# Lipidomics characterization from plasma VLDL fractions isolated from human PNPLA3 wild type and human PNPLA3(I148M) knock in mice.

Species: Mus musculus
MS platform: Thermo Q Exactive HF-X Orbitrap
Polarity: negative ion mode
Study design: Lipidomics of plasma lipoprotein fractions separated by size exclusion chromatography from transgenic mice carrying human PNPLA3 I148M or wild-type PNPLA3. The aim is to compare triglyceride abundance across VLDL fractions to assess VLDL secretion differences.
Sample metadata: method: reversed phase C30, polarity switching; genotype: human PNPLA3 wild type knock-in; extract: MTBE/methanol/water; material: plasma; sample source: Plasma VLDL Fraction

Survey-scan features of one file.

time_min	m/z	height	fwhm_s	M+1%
8.47	660.711	1.0e6	5	-
8.47	232.931	1.0e6	5	-
8.47	207.931	8.9e5	4	-
8.47	239.950	8.6e5	5	-
8.47	358.899	8.4e5	4	-
8.47	496.791	8.4e5	5	-
8.47	212.882	8.2e5	5	-
8.47	227.894	7.9e5	5	-
8.47	303.914	7.7e5	5	-
8.47	299.919	6.9e5	4	-
8.47	317.966	6.9e5	5	-
8.47	509.798	6.7e5	5	-
8.47	494.791	6.4e5	5	-
8.47	507.799	5.3e5	5	-
8.47	350.857	4.9e5	5	-
8.47	229.937	4.9e5	5	-
8.47	366.906	4.8e5	5	-
8.47	543.782	4.3e5	5	-
8.47	390.871	4.1e5	4	-
8.47	607.775	4.1e5	5	-
8.47	656.716	3.6e5	5	-
8.47	247.984	3.5e5	5	-
8.47	533.798	2.7e5	5	-
8.47	314.909	2.7e5	5	-
8.47	551.845	2.2e5	5	-
8.47	463.792	2.2e5	5	-
8.47	209.926	2.1e5	4	-
8.50	249.045	7.9e5	19	-
8.66	248.941	3.4e5	70	-
8.87	249.043	7.1e5	9	-
8.87	248.898	6.9e5	12	-
9.02	248.941	3.1e5	42	-
9.06	248.904	7.4e5	4	-
9.11	231.932	8.1e5	4	-
9.14	249.047	8.4e5	19	-
9.19	249.042	5.2e5	6	-
9.19	249.002	3.1e5	29	-
9.31	249.046	8.1e5	7	-
9.33	248.954	4.2e5	6	-
9.42	248.897	6.5e5	6	-
